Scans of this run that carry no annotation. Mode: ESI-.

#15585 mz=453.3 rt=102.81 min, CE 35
407.5 : 161, 408.3 : 1000, 436.3 : 34

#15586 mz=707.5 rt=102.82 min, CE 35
299.4 : 1000, 436.3 : 44, 452.3 : 38, 543.5 : 48, 568.4 : 38, 575.6 : 35, 611.9 : 42, 645.6 : 68, 646.9 : 48, 653.5 : 373, 662.7 : 38, 663.7 : 194, 669.2 : 39, 671.3 : 100, 675.5 : 57, 689.6 : 216, 692.0 : 52, 692.8 : 63

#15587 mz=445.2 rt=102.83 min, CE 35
144.8 : 101, 356.0 : 99, 373.5 : 73, 381.1 : 1000, 383.4 : 133, 385.0 : 73, 388.5 : 104, 399.2 : 85, 400.3 : 336, 401.2 : 255, 407.3 : 189, 408.5 : 423, 409.4 : 248, 426.6 : 139, 427.5 : 230, 429.3 : 89, 437.3 : 100, 439.3 : 128

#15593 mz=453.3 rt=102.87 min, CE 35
407.4 : 1000, 435.1 : 46

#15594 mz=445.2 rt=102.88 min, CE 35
195.0 : 134, 259.3 : 170, 269.6 : 66, 313.6 : 66, 346.3 : 67, 381.1 : 1000, 385.3 : 66, 388.4 : 93, 395.5 : 82, 399.2 : 100, 400.3 : 266, 401.4 : 603, 407.4 : 313, 408.4 : 354, 409.3 : 114, 413.4 : 138, 415.3 : 77, 427.2 : 214

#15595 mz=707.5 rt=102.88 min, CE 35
299.4 : 1000, 393.2 : 36, 409.0 : 48, 458.5 : 52, 550.4 : 41, 579.7 : 81, 592.1 : 34, 620.3 : 52, 621.6 : 44, 631.2 : 44, 647.8 : 76, 651.5 : 69, 653.5 : 510, 661.0 : 39, 663.4 : 100, 671.4 : 39, 688.6 : 65, 689.7 : 109

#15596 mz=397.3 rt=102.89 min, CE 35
281.2 : 56, 297.2 : 184, 311.2 : 49, 325.4 : 1000, 335.2 : 235, 335.8 : 74, 339.5 : 133, 343.3 : 575, 352.0 : 47, 353.5 : 197, 355.3 : 139, 359.1 : 163, 361.3 : 161, 368.4 : 72, 369.4 : 135, 375.5 : 48, 377.4 : 112, 379.4 : 264

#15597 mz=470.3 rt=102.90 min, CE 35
215.0 : 30, 313.7 : 48, 332.1 : 34, 341.1 : 74, 357.8 : 25, 389.5 : 24, 394.2 : 23, 396.5 : 52, 402.3 : 61, 409.6 : 28, 416.4 : 36, 426.2 : 1000, 437.9 : 45, 439.7 : 99, 451.4 : 799, 452.3 : 546, 453.4 : 110, 455.4 : 34

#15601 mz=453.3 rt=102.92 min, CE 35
407.3 : 1000, 435.2 : 32

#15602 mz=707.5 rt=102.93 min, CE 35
299.4 : 1000, 373.4 : 44, 464.4 : 54, 535.5 : 56, 593.5 : 43, 603.4 : 54, 607.5 : 69, 635.6 : 48, 644.8 : 75, 647.6 : 80, 649.0 : 49, 653.4 : 308, 663.2 : 209, 670.8 : 68, 671.5 : 94, 688.9 : 177, 689.8 : 177, 690.7 : 46

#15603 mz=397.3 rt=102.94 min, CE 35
216.8 : 40, 227.9 : 66, 295.3 : 43, 309.3 : 55, 311.1 : 56, 313.2 : 102, 325.4 : 1000, 335.5 : 68, 337.3 : 76, 343.4 : 852, 352.9 : 69, 353.5 : 229, 361.4 : 56, 369.5 : 171, 375.3 : 151, 377.4 : 42, 379.4 : 646, 381.3 : 40

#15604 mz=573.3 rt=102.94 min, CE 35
519.5 : 1000, 529.3 : 50, 555.5 : 32

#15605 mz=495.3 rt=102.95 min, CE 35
409.5 : 43, 411.4 : 37, 417.8 : 45, 419.7 : 39, 423.7 : 34, 431.1 : 1000, 433.3 : 76, 449.5 : 104, 450.8 : 72, 451.6 : 118, 453.5 : 39, 459.6 : 63, 463.2 : 33, 467.5 : 53, 476.6 : 158, 477.4 : 587, 478.2 : 186, 479.4 : 220

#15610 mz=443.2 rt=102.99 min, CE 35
269.2 : 114, 273.1 : 97, 291.5 : 126, 303.2 : 66, 329.5 : 116, 330.6 : 66, 337.3 : 230, 353.1 : 72, 355.3 : 134, 372.7 : 116, 385.0 : 75, 387.3 : 334, 398.5 : 71, 399.5 : 742, 403.1 : 96, 407.5 : 1000, 424.4 : 188, 425.4 : 333

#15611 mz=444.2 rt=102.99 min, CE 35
291.3 : 245, 329.4 : 226, 354.6 : 374, 373.0 : 170, 381.4 : 438, 383.4 : 189, 387.4 : 533, 388.4 : 173, 398.5 : 173, 399.5 : 355, 400.3 : 943, 408.0 : 1000, 408.7 : 308, 412.5 : 366, 425.6 : 255, 426.4 : 537, 437.4 : 250, 439.1 : 196

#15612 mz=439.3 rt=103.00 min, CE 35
136.9 : 65, 226.9 : 99, 269.3 : 69, 339.2 : 92, 351.6 : 74, 367.1 : 107, 377.5 : 192, 379.4 : 86, 385.0 : 118, 393.3 : 119, 395.4 : 353, 396.4 : 68, 397.4 : 90, 403.3 : 184, 409.7 : 211, 411.5 : 100, 420.8 : 408, 421.5 : 1000

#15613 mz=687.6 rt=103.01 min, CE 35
641.2 : 65, 641.8 : 1000, 643.7 : 31, 669.3 : 57

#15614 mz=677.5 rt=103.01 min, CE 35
340.2 : 110, 367.4 : 123, 447.5 : 142, 465.4 : 169, 487.4 : 119, 511.3 : 172, 527.1 : 154, 593.2 : 642, 613.1 : 833, 615.8 : 302, 617.0 : 175, 630.6 : 199, 631.7 : 138, 633.4 : 1000, 634.3 : 161, 641.0 : 211, 659.1 : 384, 659.7 : 487

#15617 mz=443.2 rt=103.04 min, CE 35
241.4 : 76, 259.2 : 70, 291.3 : 194, 313.4 : 117, 330.3 : 149, 344.3 : 81, 353.4 : 203, 371.5 : 180, 381.5 : 84, 387.4 : 238, 398.5 : 100, 399.4 : 457, 403.6 : 81, 407.4 : 1000, 414.4 : 91, 415.3 : 188, 424.2 : 240, 425.4 : 535

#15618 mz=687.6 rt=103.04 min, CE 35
641.7 : 1000, 669.3 : 49, 687.7 : 45

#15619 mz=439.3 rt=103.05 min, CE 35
245.3 : 64, 246.3 : 56, 324.2 : 56, 343.2 : 56, 365.6 : 119, 367.5 : 177, 375.4 : 60, 377.3 : 70, 379.6 : 146, 381.4 : 286, 393.6 : 102, 395.2 : 323, 401.5 : 97, 409.7 : 272, 410.3 : 73, 420.4 : 222, 421.4 : 1000, 423.6 : 55

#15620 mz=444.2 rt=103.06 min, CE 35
275.4 : 218, 291.2 : 420, 292.2 : 190, 295.4 : 188, 317.4 : 417, 318.4 : 311, 327.2 : 177, 343.1 : 166, 356.3 : 182, 387.5 : 1000, 388.6 : 169, 399.5 : 827, 400.4 : 401, 407.6 : 792, 408.4 : 981, 415.6 : 365, 425.5 : 381, 439.3 : 158

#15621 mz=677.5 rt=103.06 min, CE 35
269.0 : 103, 300.0 : 106, 464.5 : 118, 471.3 : 108, 507.4 : 123, 549.5 : 152, 593.1 : 304, 601.7 : 345, 606.2 : 151, 613.1 : 382, 613.9 : 100, 615.5 : 200, 623.7 : 112, 631.3 : 102, 633.4 : 1000, 641.7 : 142, 659.0 : 240, 659.7 : 338

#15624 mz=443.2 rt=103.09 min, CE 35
183.2 : 47, 213.4 : 72, 285.3 : 79, 293.1 : 113, 337.2 : 98, 369.6 : 47, 381.6 : 127, 387.4 : 175, 389.5 : 97, 397.3 : 56, 398.8 : 207, 399.5 : 317, 407.4 : 1000, 415.5 : 165, 423.9 : 66, 424.6 : 164, 425.5 : 133, 428.3 : 61

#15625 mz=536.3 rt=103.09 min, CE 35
224.1 : 134, 245.9 : 238, 283.0 : 188, 286.3 : 115, 371.2 : 110, 407.3 : 168, 430.2 : 189, 447.3 : 151, 468.6 : 354, 489.5 : 164, 491.5 : 136, 492.5 : 326, 508.6 : 141, 518.4 : 653, 519.3 : 643, 520.5 : 401, 521.5 : 1000, 536.1 : 156

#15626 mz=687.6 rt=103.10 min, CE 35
641.8 : 1000

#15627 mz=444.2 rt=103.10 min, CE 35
182.6 : 227, 235.0 : 192, 291.4 : 280, 339.6 : 281, 343.5 : 197, 387.4 : 665, 388.5 : 336, 398.1 : 334, 399.5 : 1000, 400.5 : 238, 407.4 : 562, 408.3 : 601, 411.4 : 214, 415.4 : 415, 425.4 : 562, 426.7 : 249, 437.5 : 368, 439.2 : 260

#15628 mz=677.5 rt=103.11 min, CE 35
313.2 : 117, 417.4 : 113, 479.5 : 134, 511.3 : 389, 545.8 : 149, 547.8 : 117, 591.4 : 241, 593.1 : 284, 601.6 : 271, 613.1 : 535, 615.8 : 414, 619.1 : 130, 631.4 : 193, 633.0 : 137, 633.6 : 1000, 634.5 : 136, 659.4 : 495, 660.0 : 143

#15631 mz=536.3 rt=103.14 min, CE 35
267.7 : 184, 309.0 : 224, 311.4 : 206, 366.2 : 336, 436.3 : 196, 463.1 : 658, 473.4 : 400, 475.9 : 315, 490.8 : 240, 492.4 : 650, 493.5 : 539, 498.3 : 758, 500.3 : 335, 508.5 : 184, 517.5 : 1000, 518.7 : 520, 519.6 : 748, 521.2 : 328

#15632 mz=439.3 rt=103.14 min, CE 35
269.3 : 75, 349.4 : 91, 351.4 : 233, 355.4 : 106, 371.3 : 98, 376.6 : 86, 379.7 : 63, 385.3 : 157, 389.2 : 168, 395.4 : 394, 403.1 : 147, 404.7 : 114, 407.1 : 101, 409.3 : 96, 409.9 : 64, 411.4 : 125, 420.6 : 340, 421.5 : 1000

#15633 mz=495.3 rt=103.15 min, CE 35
240.9 : 53, 243.0 : 21, 288.5 : 20, 308.0 : 24, 411.6 : 26, 431.1 : 1000, 433.5 : 45, 449.5 : 65, 451.4 : 68, 459.2 : 26, 476.1 : 40, 476.8 : 96, 477.5 : 251, 478.5 : 196, 479.4 : 133, 480.2 : 53, 493.5 : 32

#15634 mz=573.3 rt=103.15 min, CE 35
519.4 : 1000

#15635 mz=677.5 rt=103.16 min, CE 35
341.4 : 272, 394.7 : 266, 418.4 : 168, 434.6 : 142, 512.2 : 344, 550.5 : 193, 600.4 : 126, 614.1 : 207, 615.9 : 358, 616.8 : 208, 624.5 : 237, 632.4 : 355, 634.3 : 1000, 642.0 : 163, 648.4 : 143, 659.8 : 352, 660.7 : 515, 671.4 : 143

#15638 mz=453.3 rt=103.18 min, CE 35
301.2 : 32, 407.4 : 430, 408.3 : 1000, 435.3 : 48, 436.3 : 50

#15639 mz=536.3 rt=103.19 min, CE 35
283.1 : 105, 298.3 : 86, 338.6 : 136, 424.6 : 95, 436.1 : 81, 446.7 : 98, 468.3 : 131, 490.3 : 174, 491.6 : 150, 492.5 : 194, 493.6 : 160, 494.4 : 94, 498.5 : 275, 517.5 : 606, 518.5 : 375, 519.7 : 84, 521.6 : 1000, 536.2 : 87

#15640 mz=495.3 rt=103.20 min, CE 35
395.5 : 29, 415.4 : 28, 421.6 : 28, 423.5 : 65, 431.0 : 1000, 431.8 : 55, 433.5 : 49, 437.4 : 30, 439.4 : 22, 449.3 : 86, 450.6 : 52, 451.5 : 73, 459.2 : 29, 465.6 : 23, 476.6 : 105, 477.4 : 335, 478.7 : 92, 479.4 : 32

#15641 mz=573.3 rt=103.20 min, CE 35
519.5 : 1000, 555.3 : 59

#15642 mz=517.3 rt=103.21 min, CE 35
235.3 : 22, 261.2 : 21, 310.2 : 28, 352.5 : 36, 389.2 : 51, 433.2 : 22, 449.6 : 36, 461.9 : 66, 463.4 : 1000, 473.5 : 214, 475.3 : 149, 487.8 : 26, 489.5 : 29, 490.6 : 47, 498.5 : 53, 499.4 : 292, 501.5 : 199, 515.3 : 81

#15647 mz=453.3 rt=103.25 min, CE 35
301.3 : 28, 407.5 : 233, 408.4 : 1000, 435.5 : 27, 436.1 : 43

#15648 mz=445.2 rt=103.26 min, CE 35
223.3 : 63, 339.3 : 114, 356.8 : 64, 362.4 : 64, 373.0 : 74, 381.0 : 1000, 389.4 : 208, 399.6 : 180, 400.6 : 384, 401.4 : 220, 407.1 : 141, 408.4 : 170, 409.3 : 294, 413.5 : 128, 417.1 : 69, 426.6 : 276, 427.5 : 216, 441.3 : 66

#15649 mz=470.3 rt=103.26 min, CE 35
163.9 : 40, 263.4 : 43, 341.2 : 85, 382.6 : 58, 407.3 : 87, 423.7 : 77, 425.7 : 260, 426.4 : 884, 427.3 : 67, 428.0 : 71, 434.0 : 50, 439.9 : 115, 441.5 : 82, 451.4 : 1000, 452.4 : 667, 453.4 : 216, 454.9 : 104, 467.3 : 39

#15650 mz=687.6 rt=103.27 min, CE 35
278.2 : 30, 325.3 : 30, 531.1 : 22, 541.5 : 29, 581.1 : 53, 594.2 : 21, 614.9 : 28, 628.6 : 24, 642.0 : 119, 642.8 : 1000, 644.2 : 61, 645.3 : 22, 670.1 : 66, 688.0 : 58

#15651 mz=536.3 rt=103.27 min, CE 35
275.5 : 75, 282.7 : 72, 283.4 : 149, 329.1 : 60, 331.3 : 66, 355.2 : 60, 384.7 : 136, 465.4 : 114, 469.2 : 125, 475.6 : 186, 479.6 : 101, 491.4 : 120, 493.4 : 209, 509.4 : 99, 514.1 : 73, 519.6 : 734, 521.4 : 1000, 522.3 : 82

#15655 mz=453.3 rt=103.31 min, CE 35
301.3 : 25, 407.4 : 1000, 435.1 : 39

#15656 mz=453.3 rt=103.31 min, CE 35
251.3 : 20, 301.2 : 109, 302.3 : 30, 407.4 : 494, 408.3 : 1000, 409.4 : 23, 435.2 : 48, 436.1 : 46

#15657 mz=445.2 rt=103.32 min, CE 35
136.9 : 50, 329.5 : 41, 346.6 : 68, 353.3 : 65, 357.6 : 54, 375.3 : 46, 381.0 : 1000, 389.5 : 41, 391.2 : 38, 398.5 : 46, 400.4 : 58, 401.3 : 190, 402.5 : 78, 407.3 : 249, 408.7 : 177, 413.1 : 58, 425.4 : 48, 427.2 : 335

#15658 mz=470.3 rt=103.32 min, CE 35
318.3 : 39, 323.5 : 31, 325.1 : 46, 341.0 : 89, 353.2 : 27, 393.3 : 53, 395.6 : 43, 409.6 : 58, 424.3 : 58, 425.8 : 177, 426.4 : 1000, 433.5 : 63, 439.6 : 87, 451.4 : 987, 452.3 : 596, 453.3 : 70, 454.5 : 31, 455.3 : 63

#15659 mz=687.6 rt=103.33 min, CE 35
541.3 : 30, 642.1 : 154, 642.8 : 1000, 644.7 : 30, 652.6 : 32, 670.5 : 48

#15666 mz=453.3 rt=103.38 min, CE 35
301.2 : 59, 407.3 : 1000, 435.2 : 40

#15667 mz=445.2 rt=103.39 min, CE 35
193.1 : 45, 239.1 : 53, 293.2 : 98, 357.3 : 67, 361.4 : 81, 381.1 : 1000, 384.4 : 46, 388.3 : 44, 389.3 : 117, 391.2 : 45, 400.4 : 106, 401.4 : 565, 407.3 : 133, 408.4 : 198, 409.3 : 290, 417.3 : 51, 426.4 : 98, 427.3 : 218

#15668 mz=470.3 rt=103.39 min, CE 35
283.6 : 55, 341.2 : 79, 343.0 : 59, 369.1 : 27, 382.3 : 26, 407.5 : 59, 408.4 : 30, 409.3 : 53, 424.1 : 53, 425.7 : 159, 426.3 : 1000, 427.3 : 36, 439.8 : 38, 440.7 : 64, 451.3 : 929, 452.3 : 542, 453.3 : 194, 454.4 : 76

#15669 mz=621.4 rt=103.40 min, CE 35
315.1 : 206, 388.2 : 218, 430.4 : 229, 519.5 : 226, 521.5 : 403, 536.5 : 205, 537.8 : 386, 547.6 : 360, 557.7 : 221, 559.9 : 1000, 561.8 : 423, 563.2 : 432, 567.3 : 398, 576.6 : 649, 577.6 : 316, 584.6 : 343, 585.5 : 331, 603.8 : 800

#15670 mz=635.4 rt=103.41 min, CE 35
213.1 : 62, 343.6 : 42, 399.7 : 23, 445.3 : 184, 485.4 : 28, 486.6 : 28, 545.5 : 28, 581.1 : 35, 581.8 : 64, 589.6 : 50, 591.6 : 95, 593.5 : 36, 597.5 : 504, 599.5 : 1000, 603.5 : 25, 616.7 : 42, 617.7 : 228, 635.4 : 32

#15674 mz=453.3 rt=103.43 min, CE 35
301.2 : 101, 407.4 : 1000, 435.3 : 37

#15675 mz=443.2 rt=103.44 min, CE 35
241.2 : 73, 305.4 : 75, 331.2 : 84, 348.4 : 55, 349.2 : 65, 353.3 : 88, 355.3 : 109, 371.2 : 97, 383.3 : 59, 387.5 : 156, 397.4 : 66, 398.3 : 124, 399.4 : 626, 401.7 : 53, 407.4 : 1000, 415.4 : 105, 425.4 : 293, 437.1 : 78

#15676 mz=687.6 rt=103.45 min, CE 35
641.8 : 1000, 651.4 : 24, 669.6 : 51, 687.7 : 22

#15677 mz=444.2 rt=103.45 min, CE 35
178.9 : 149, 216.1 : 154, 226.8 : 114, 267.2 : 83, 289.2 : 68, 291.0 : 249, 292.0 : 122, 336.6 : 81, 368.4 : 113, 387.5 : 348, 397.6 : 127, 399.5 : 1000, 400.4 : 637, 407.3 : 752, 408.2 : 443, 415.3 : 123, 425.3 : 477, 426.3 : 410

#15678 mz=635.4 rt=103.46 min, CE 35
314.4 : 30, 371.3 : 38, 427.4 : 30, 445.5 : 103, 543.5 : 35, 545.6 : 36, 549.3 : 32, 563.7 : 30, 571.8 : 28, 573.6 : 66, 579.4 : 35, 581.6 : 30, 589.6 : 55, 591.5 : 32, 597.5 : 329, 599.4 : 1000, 603.4 : 44, 617.7 : 187

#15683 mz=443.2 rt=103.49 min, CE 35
132.9 : 92, 147.1 : 90, 243.1 : 91, 316.3 : 122, 353.5 : 82, 355.2 : 109, 371.4 : 200, 380.4 : 99, 381.5 : 109, 383.5 : 93, 387.6 : 70, 397.4 : 92, 399.4 : 599, 407.4 : 1000, 409.4 : 67, 415.5 : 126, 424.3 : 91, 425.2 : 444

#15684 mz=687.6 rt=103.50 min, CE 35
641.8 : 1000, 643.2 : 35, 669.4 : 38

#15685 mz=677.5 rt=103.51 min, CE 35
482.3 : 132, 525.5 : 252, 531.6 : 162, 549.4 : 166, 563.4 : 335, 593.1 : 385, 599.5 : 144, 601.6 : 253, 603.9 : 143, 613.1 : 1000, 615.9 : 450, 631.3 : 177, 633.5 : 624, 635.5 : 161, 641.3 : 368, 647.7 : 147, 659.4 : 988, 660.1 : 282

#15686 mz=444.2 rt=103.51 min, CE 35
252.2 : 151, 296.3 : 275, 311.3 : 194, 354.2 : 150, 381.6 : 257, 385.5 : 231, 388.6 : 264, 389.5 : 218, 399.6 : 1000, 400.4 : 243, 407.5 : 458, 408.5 : 884, 415.4 : 246, 425.5 : 547, 426.6 : 308, 427.5 : 168, 429.1 : 167, 439.3 : 314

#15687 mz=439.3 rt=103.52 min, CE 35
230.2 : 95, 271.2 : 73, 335.5 : 95, 339.5 : 87, 375.5 : 57, 379.6 : 94, 381.5 : 799, 382.5 : 64, 394.3 : 134, 395.3 : 474, 397.6 : 93, 401.1 : 68, 403.2 : 95, 406.9 : 58, 411.5 : 59, 420.4 : 177, 421.5 : 1000, 435.2 : 187

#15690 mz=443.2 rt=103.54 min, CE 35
291.4 : 76, 293.1 : 65, 339.0 : 72, 355.4 : 115, 357.3 : 187, 358.0 : 103, 374.5 : 134, 381.5 : 67, 387.3 : 190, 388.5 : 105, 389.5 : 65, 398.2 : 146, 399.4 : 852, 407.4 : 1000, 424.4 : 239, 425.4 : 133, 427.5 : 74, 437.3 : 97

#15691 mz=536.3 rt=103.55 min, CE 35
210.4 : 164, 214.9 : 179, 389.6 : 194, 423.3 : 234, 425.5 : 359, 459.1 : 313, 474.6 : 214, 490.1 : 227, 491.4 : 362, 492.5 : 335, 497.4 : 194, 499.3 : 213, 500.1 : 180, 517.8 : 340, 518.8 : 190, 519.5 : 1000, 520.7 : 448, 521.5 : 712

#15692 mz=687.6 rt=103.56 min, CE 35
641.7 : 1000, 643.4 : 42

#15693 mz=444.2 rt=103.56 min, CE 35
183.2 : 118, 276.2 : 84, 291.2 : 345, 292.1 : 191, 299.3 : 124, 356.5 : 78, 357.4 : 73, 359.9 : 128, 376.5 : 124, 387.5 : 101, 399.5 : 1000, 400.2 : 239, 401.4 : 153, 407.4 : 650, 408.5 : 318, 415.6 : 99, 425.5 : 251, 439.5 : 121

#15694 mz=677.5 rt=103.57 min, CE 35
417.4 : 151, 520.6 : 122, 532.4 : 103, 559.5 : 96, 575.7 : 119, 592.2 : 101, 593.2 : 848, 613.1 : 459, 615.8 : 352, 616.8 : 99, 617.9 : 194, 619.6 : 228, 623.1 : 86, 631.3 : 171, 633.4 : 1000, 641.4 : 294, 645.5 : 101, 659.8 : 737

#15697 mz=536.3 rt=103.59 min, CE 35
283.4 : 295, 287.1 : 265, 397.8 : 203, 422.6 : 235, 446.3 : 231, 450.4 : 363, 468.6 : 524, 473.8 : 430, 490.4 : 220, 491.6 : 674, 492.7 : 597, 498.4 : 506, 503.6 : 379, 507.7 : 250, 518.4 : 838, 519.1 : 592, 521.4 : 1000, 536.3 : 430

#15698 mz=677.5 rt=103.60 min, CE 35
489.3 : 67, 515.0 : 80, 527.2 : 135, 535.6 : 81, 565.4 : 93, 578.2 : 89, 593.2 : 231, 613.1 : 146, 615.5 : 307, 616.2 : 111, 623.3 : 176, 631.2 : 313, 632.6 : 135, 633.7 : 86, 639.7 : 94, 641.2 : 117, 659.6 : 1000, 661.5 : 117

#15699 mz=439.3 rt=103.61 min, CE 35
237.1 : 86, 258.2 : 189, 272.1 : 144, 279.3 : 173, 297.2 : 111, 309.4 : 86, 356.0 : 89, 357.4 : 116, 377.4 : 261, 379.4 : 210, 381.4 : 965, 395.3 : 1000, 396.5 : 94, 403.7 : 96, 410.8 : 118, 411.5 : 201, 420.6 : 176, 421.4 : 892

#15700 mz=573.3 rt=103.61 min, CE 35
519.6 : 1000, 529.4 : 26, 555.5 : 49

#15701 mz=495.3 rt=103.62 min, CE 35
253.2 : 38, 283.0 : 37, 364.3 : 37, 367.4 : 36, 423.7 : 59, 431.0 : 1000, 433.6 : 129, 436.4 : 43, 437.7 : 50, 449.5 : 102, 451.4 : 268, 459.4 : 63, 476.7 : 270, 477.6 : 479, 478.6 : 156, 479.4 : 78, 480.4 : 70, 495.7 : 56

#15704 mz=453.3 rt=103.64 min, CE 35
301.1 : 80, 407.3 : 527, 408.4 : 1000, 435.2 : 29, 436.1 : 29

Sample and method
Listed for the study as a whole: Petroselinum crispum, blank sample
MS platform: LTQ-FT (Thermo Fisher Scientific)
Sample: tissue: root; cultivar: Paramount; treatment: cultivation shelf grown; organism: Petroselinum crispum
Dataset: LC-MS analysis of parsley
